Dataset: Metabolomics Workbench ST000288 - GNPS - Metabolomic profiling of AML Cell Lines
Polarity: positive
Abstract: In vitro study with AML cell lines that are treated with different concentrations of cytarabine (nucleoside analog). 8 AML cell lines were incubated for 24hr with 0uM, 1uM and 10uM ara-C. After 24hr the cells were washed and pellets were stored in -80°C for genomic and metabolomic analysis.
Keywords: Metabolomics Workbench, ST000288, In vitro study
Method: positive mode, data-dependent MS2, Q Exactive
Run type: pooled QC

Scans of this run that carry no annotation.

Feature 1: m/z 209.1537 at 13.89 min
[150.0667,4]
[168.0771,31]
[209.1540,100]

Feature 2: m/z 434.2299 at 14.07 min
[59.0315,13]
[61.0108,15]
[69.0700,5]
[73.0470,15]
[75.0263,26]
[77.0419,86]
[79.0212,29]
[81.0007,5]
[83.0857,6]
[91.0576,100]
[93.0368,90]
[95.0161,11]
[105.0732,33]
[119.0889,9]

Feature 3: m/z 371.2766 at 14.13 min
[73.0466,2]
[91.0577,12]
[184.0734,4]
[264.2664,3]
[285.0107,3]
[302.9584,2]
[371.2772,100]

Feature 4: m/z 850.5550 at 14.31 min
[86.0966,33]
[86.8837,4]
[91.0973,5]
[146.9820,100]
[184.0729,9]
[187.9304,5]
[226.1120,5]
[232.0938,5]
[375.3906,6]
[577.5184,23]
[599.5031,34]
[600.5046,9]

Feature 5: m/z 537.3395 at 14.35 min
[78.0358,4]
[86.9680,4]
[173.0808,4]
[184.0733,20]
[200.1255,4]
[503.9624,4]
[537.3408,100]

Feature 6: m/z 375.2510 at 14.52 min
[120.4741,6]
[200.9501,5]
[239.9792,5]
[375.2512,100]

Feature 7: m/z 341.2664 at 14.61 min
[58.9999,4]
[175.9428,4]
[236.0886,4]
[254.0537,4]
[283.2638,30]
[296.2951,70]
[297.2989,5]
[341.2665,100]

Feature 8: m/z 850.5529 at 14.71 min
[86.0966,26]
[91.0575,7]
[146.9820,100]
[184.0740,8]
[238.8374,4]
[307.0341,4]
[355.0694,6]
[577.5189,17]
[599.5028,27]
[621.9258,5]
[779.1642,5]
[791.3552,5]
[792.3557,4]

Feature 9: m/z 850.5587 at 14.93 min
[86.0965,38]
[91.0576,20]
[146.9822,100]
[184.0739,9]
[285.0094,10]
[299.0616,16]
[304.7198,4]
[355.0700,15]
[359.0291,16]
[475.8450,5]
[577.5181,25]
[599.5054,33]
[600.5049,8]
[843.0455,5]

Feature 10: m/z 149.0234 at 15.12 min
[121.0286,28]
[149.0238,100]

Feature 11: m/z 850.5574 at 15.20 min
[77.9790,4]
[86.0965,29]
[91.0578,7]
[109.1016,4]
[146.9821,100]
[184.0737,23]
[285.0116,6]
[351.9673,4]
[359.0291,6]
[401.0092,4]
[577.5185,25]
[578.5200,8]
[599.5037,40]
[734.2372,5]

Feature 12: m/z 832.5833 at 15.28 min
[69.0241,6]
[86.0967,40]
[146.9821,100]
[184.0739,16]
[649.5175,36]

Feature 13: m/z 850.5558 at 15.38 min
[86.0966,30]
[91.0576,6]
[146.9821,100]
[184.0737,21]
[359.0279,5]
[577.5187,20]
[599.5027,34]
[723.4939,4]

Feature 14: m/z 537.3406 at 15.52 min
[69.0332,3]
[91.0579,14]
[92.0796,4]
[96.0362,4]
[99.8790,3]
[227.1887,3]
[285.0113,5]
[332.1877,4]
[445.5270,3]
[537.3420,100]

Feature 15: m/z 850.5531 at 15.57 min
[83.0854,4]
[86.0967,25]
[146.9821,100]
[184.0737,19]
[355.0668,5]
[488.3288,4]
[577.5173,22]
[578.5184,4]
[599.5026,38]
[600.5033,4]
[723.4926,8]

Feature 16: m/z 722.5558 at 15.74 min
[55.0793,2]
[59.0608,10]
[92.0793,3]
[184.0731,39]
[185.0762,5]
[300.1697,3]
[305.2713,3]
[471.1764,3]
[500.8584,3]
[539.5079,2]
[722.5536,100]

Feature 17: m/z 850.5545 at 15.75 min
[86.0968,28]
[146.9819,100]
[184.0733,25]
[577.5186,21]
[578.5263,6]
[599.5017,47]
[600.5026,16]
[606.5947,4]
[756.5933,5]

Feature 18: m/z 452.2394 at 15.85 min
[59.0315,11]
[61.0107,26]
[69.0700,8]
[73.0469,8]
[75.0264,14]
[77.0418,99]
[79.0211,39]
[91.0574,93]
[93.0367,100]
[95.0160,10]
[105.0732,42]
[116.0525,8]
[119.0885,8]
[452.2406,46]

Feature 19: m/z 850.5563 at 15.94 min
[86.0967,33]
[146.9821,100]
[184.0736,22]
[577.5175,21]
[599.5030,28]
[600.5092,9]
[799.2377,5]

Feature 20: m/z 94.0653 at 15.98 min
[94.0403,11]
[94.0653,100]

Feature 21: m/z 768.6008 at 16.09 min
[86.0966,16]
[146.9822,12]
[184.0737,100]

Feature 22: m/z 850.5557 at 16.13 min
[86.0967,30]
[146.9820,100]
[184.0735,23]
[194.1628,4]
[294.9818,4]
[355.0711,5]
[455.4824,4]
[577.5162,19]
[578.5208,5]
[599.4999,34]
[600.5049,6]

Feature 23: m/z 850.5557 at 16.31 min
[86.0968,40]
[146.9820,100]
[166.0977,5]
[184.0735,27]
[256.0868,5]
[274.0255,5]
[355.0703,6]
[431.1420,5]
[437.7739,6]
[478.9406,5]
[577.5184,31]
[599.5024,38]
[684.4122,5]
[804.0538,5]

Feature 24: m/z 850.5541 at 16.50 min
[86.0966,27]
[146.9821,100]
[184.0738,23]
[577.5226,24]
[578.5226,8]
[599.5024,36]
[600.5010,6]

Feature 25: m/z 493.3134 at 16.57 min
[128.0857,3]
[159.9776,3]
[322.3466,20]
[493.3143,100]

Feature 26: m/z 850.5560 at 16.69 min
[86.0965,28]
[109.1018,4]
[146.9820,100]
[184.0739,23]
[359.0275,4]
[577.5183,21]
[599.5010,30]
[600.5055,6]
[723.4908,6]

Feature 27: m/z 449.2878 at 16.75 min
[59.0609,31]
[166.8521,3]
[378.4662,3]
[384.0704,3]
[449.2888,100]

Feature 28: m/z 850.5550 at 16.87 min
[86.0968,28]
[146.9821,100]
[184.0743,15]
[577.5217,19]
[599.5023,29]
[600.5019,4]
[723.4976,5]

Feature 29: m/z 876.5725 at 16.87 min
[86.0968,27]
[127.8843,5]
[146.9821,100]
[184.0735,9]
[226.2145,4]
[584.1061,5]
[603.5376,16]
[625.5261,29]
[626.5156,8]

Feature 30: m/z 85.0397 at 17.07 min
[56.0499,5]
[57.0533,1]
[67.0293,2]
[85.0400,100]

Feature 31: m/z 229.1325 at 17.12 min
[147.0792,15]
[165.0903,6]
[187.0983,27]
[188.1063,100]
[189.1093,6]

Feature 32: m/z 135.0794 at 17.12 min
[53.0267,5]
[84.0322,6]
[93.0452,80]
[94.0530,100]
[135.0797,49]

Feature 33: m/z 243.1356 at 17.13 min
[161.0828,52]
[179.0933,25]
[202.1094,100]
[203.1125,9]
[220.1200,36]

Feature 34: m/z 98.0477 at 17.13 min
[56.0374,100]
[98.0478,11]

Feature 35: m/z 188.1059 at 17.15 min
[65.0264,51]
[88.0217,8]
[106.0529,71]
[107.0610,50]
[147.0672,25]
[147.0795,91]
[148.0879,48]
[188.1061,100]

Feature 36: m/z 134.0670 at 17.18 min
[84.0321,9]
[93.0451,100]
[94.0528,93]

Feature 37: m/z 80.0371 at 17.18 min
[52.0188,10]
[53.0266,8]
[54.0344,100]
[80.0371,16]

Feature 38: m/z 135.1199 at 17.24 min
[68.0373,5]
[84.0322,7]
[93.0451,86]
[94.0529,100]

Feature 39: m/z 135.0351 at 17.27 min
[68.0372,5]
[84.0322,8]
[93.0451,81]
[94.0529,100]

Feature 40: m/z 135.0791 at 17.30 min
[68.0373,4]
[84.0322,7]
[93.0452,87]
[94.0530,100]
[135.0797,54]

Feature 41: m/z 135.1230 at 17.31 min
[84.0322,8]
[93.0452,86]
[94.0530,100]

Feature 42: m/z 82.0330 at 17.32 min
[54.0342,100]
[55.0375,9]

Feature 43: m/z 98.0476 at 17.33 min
[56.0136,6]
[56.0374,100]
[57.0452,11]
[58.0293,12]
[98.0478,35]

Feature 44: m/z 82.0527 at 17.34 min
[54.0344,100]
[55.0378,9]
[82.0528,21]

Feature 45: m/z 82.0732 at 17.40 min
[54.0344,100]

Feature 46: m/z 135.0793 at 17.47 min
[84.0321,9]
[93.0451,95]
[94.0529,100]
[135.0796,55]
